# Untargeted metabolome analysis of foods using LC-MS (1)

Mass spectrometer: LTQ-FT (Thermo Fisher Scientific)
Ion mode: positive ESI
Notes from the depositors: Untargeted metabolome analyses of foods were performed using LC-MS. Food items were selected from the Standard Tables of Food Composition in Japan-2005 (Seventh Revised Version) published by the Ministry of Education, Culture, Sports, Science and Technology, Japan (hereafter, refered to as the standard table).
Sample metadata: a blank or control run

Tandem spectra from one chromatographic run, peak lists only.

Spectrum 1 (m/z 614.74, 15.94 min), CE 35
554.67[1000];215.06[877];574.32[625];542.93[500];586.00[457];579.27[357];568.84[331];516.99[267];
493.62[183]

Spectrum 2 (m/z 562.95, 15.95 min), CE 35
552.49[1000]

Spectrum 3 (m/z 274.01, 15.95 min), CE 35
265.38[1000];214.07[826];256.91[728];238.54[673];231.10[545];242.43[481];243.72[445];216.00[365];
255.06[346];239.18[333]

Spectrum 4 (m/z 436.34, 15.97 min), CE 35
391.28[1000];390.65[195];419.38[90];395.05[89];279.25[83];416.02[66];228.03[44];323.22[31];
304.90[25];315.23[24]

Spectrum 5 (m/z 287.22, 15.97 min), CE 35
269.01[1000];224.87[853];198.99[446];278.00[363];163.01[330];223.03[281];266.38[269];227.20[265];
245.94[250];244.11[229]

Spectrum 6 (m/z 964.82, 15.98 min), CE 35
866.14[1000];321.72[215]

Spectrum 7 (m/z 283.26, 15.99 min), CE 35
265.18[1000];241.95[437];247.22[390];149.11[78];135.25[57];122.92[43];262.86[38];121.08[36];
213.48[35];171.13[34]

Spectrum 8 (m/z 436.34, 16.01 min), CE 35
391.05[1000];415.46[77];418.83[40];345.14[39];174.94[31];236.79[29];395.13[28];279.41[22];
407.97[20]

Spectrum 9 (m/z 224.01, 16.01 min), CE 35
182.94[1000];206.93[186];208.35[59]

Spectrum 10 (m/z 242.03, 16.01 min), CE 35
200.90[1000];210.08[150];223.82[129];214.74[125];221.47[57];157.16[57];121.09[38];219.00[37];
83.05[36];145.13[26]

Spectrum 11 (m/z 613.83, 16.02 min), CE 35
567.20[1000];607.97[713];577.97[678];537.89[571];572.43[503]

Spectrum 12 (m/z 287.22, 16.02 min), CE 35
269.13[1000];225.04[728];201.18[268];245.90[222];266.82[165];198.70[160];270.26[154];160.79[149];
125.04[148];248.99[129]

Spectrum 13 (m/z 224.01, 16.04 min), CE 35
182.87[1000];207.02[605];200.84[111];208.10[76];192.81[61];178.00[27];181.04[23]

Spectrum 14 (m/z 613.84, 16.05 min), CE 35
591.37[1000];601.94[971];567.27[904];447.36[634];568.11[556];585.87[556];592.94[556];595.11[480];
514.62[460];497.70[358]

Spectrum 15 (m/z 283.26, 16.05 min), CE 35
265.29[1000];247.24[445];241.82[343];191.11[68];237.09[56];149.10[55];151.01[52];183.23[51];
267.34[48];156.98[48]

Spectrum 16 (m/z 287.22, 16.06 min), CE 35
268.99[1000];267.13[838];147.08[595];197.19[499];137.10[490];231.34[450];245.51[409];215.35[394];
246.27[376];263.82[275]

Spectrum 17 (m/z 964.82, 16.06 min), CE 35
914.76[1000];414.26[144]

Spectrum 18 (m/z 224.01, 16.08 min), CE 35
182.98[1000];206.57[136];207.19[132];182.37[124];200.84[93];208.15[66];196.04[40];176.97[30];
209.97[26];223.88[21]

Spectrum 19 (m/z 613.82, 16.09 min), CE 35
577.75[1000];586.17[257]

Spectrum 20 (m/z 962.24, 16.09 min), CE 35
943.83[1000];834.99[713];901.35[303];487.26[208]

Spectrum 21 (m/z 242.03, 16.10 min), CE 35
200.88[1000];154.13[95];221.53[75];223.90[56];205.29[54];210.22[48];224.57[32];218.86[32];
183.97[30];170.08[30]

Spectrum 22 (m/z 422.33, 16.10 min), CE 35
391.06[1000];377.08[133];401.27[80];348.25[72];412.75[64];380.92[59];386.80[53];404.20[49];
408.01[47];400.16[47]

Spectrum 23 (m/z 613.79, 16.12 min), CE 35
267.89[1000];594.99[699]

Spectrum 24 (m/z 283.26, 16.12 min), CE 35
265.16[1000];247.20[264];241.97[177];135.07[96];171.15[67];106.98[56];213.15[53];227.25[53];
149.19[50];169.01[50]

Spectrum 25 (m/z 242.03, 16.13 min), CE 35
200.97[1000];210.01[378];200.33[282];223.97[124];225.02[100];212.00[95];221.04[72];156.15[64];
218.98[60];179.62[52]

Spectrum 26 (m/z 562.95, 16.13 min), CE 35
516.88[1000];545.21[485];533.57[255]

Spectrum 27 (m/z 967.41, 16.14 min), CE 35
702.61[1000];277.40[696];922.57[615];595.92[303]

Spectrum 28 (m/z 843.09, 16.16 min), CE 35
799.49[1000];269.26[283]

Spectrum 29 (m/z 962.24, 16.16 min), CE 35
941.96[1000];612.95[888];309.30[869];962.64[767]

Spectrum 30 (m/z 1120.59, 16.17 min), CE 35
776.01[1000]

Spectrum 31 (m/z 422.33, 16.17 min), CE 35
390.99[1000];391.70[103];378.02[77];385.62[62];411.82[56];408.47[49];405.19[40];378.78[36];
221.21[33];296.32[27]

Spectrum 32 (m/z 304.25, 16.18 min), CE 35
286.91[1000];263.95[239];258.80[218];262.87[132];218.89[43];213.10[31];267.88[27];245.15[25];
294.60[23]

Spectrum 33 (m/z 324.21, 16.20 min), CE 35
268.13[1000];212.09[23]

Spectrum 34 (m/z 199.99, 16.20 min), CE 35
158.87[1000];181.94[49];176.53[25]

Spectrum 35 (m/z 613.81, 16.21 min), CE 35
593.00[1000];572.85[338];576.92[275];465.64[269]

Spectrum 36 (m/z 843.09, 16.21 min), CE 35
823.71[1000];806.78[817];612.76[246];408.59[133];562.11[70]

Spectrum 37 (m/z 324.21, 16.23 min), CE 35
268.16[1000];212.13[38]

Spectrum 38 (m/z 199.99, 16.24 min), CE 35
158.92[1000];108.24[34];162.04[22]

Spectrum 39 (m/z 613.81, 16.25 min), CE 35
604.57[1000];558.94[840];590.24[359];568.32[234];572.65[182];566.86[178]

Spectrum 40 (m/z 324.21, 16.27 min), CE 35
268.13[1000];212.18[32]

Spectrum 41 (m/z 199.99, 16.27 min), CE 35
158.90[1000]

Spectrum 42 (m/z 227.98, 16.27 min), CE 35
186.87[1000]

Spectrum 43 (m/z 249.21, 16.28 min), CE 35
172.85[1000];114.84[176];231.01[114];116.95[74];192.85[50];203.04[43];228.83[35];175.10[35];
100.72[28];208.11[26]

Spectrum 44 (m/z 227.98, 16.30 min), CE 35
186.89[1000]

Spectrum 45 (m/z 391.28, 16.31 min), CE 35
348.95[1000];280.24[959];148.99[768];167.05[573];261.08[455];238.85[407];285.78[317];278.39[192]

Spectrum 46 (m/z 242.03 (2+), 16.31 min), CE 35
200.86[1000];224.02[138];205.07[66];210.01[50];189.92[32];191.35[31];188.08[23];216.00[22]

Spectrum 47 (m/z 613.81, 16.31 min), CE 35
595.21[1000];577.76[363];493.06[319];596.95[298];587.41[249];585.46[191];488.82[186]

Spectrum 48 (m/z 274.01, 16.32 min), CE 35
232.83[1000];255.21[818];200.82[773];256.19[695];253.47[493];217.04[464];259.84[379];203.30[365];
262.05[320];160.14[262]

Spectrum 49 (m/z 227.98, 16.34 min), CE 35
186.90[1000]

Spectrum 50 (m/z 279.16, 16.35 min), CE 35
204.82[1000];166.89[189];149.06[94];261.26[78];260.61[51];237.29[38];175.02[31];259.29[30];
147.25[27];251.03[26]

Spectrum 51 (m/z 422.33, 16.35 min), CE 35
391.10[1000];380.95[193];383.96[110];286.80[91];194.95[91];422.62[88];182.37[82];377.33[68];
253.20[58];403.47[51]

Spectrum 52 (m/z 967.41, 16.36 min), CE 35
876.93[1000];523.29[254];949.59[160]

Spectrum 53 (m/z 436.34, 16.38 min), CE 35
391.04[1000];417.68[58];419.01[39];389.95[35];427.82[29];392.78[24];259.90[23]

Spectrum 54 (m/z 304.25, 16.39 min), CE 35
286.88[1000];263.82[644];262.67[471];283.42[294];277.14[187];258.81[156];110.90[141];182.90[138];
280.73[98];285.92[88]

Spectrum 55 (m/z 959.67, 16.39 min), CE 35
933.39[1000];895.57[687];638.69[93]

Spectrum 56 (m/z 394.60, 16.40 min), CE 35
375.94[1000];377.08[860];385.04[602];358.90[368];323.39[332];351.10[329];150.12[298];349.18[291];
371.32[250];292.98[250]

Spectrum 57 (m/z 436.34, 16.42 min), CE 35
391.03[1000];279.25[58];260.73[50];419.55[46];391.65[39];389.93[26];331.60[23];417.51[23]

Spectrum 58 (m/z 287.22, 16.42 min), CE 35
178.80[1000];269.21[590];262.60[589];227.02[524];225.19[371];246.98[371]

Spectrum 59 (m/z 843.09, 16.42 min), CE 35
842.94[1000];746.69[323];804.53[313];825.93[295];512.52[160];771.57[148];257.84[106]

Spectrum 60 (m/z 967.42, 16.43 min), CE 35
967.18[1000];586.67[745];934.47[207]
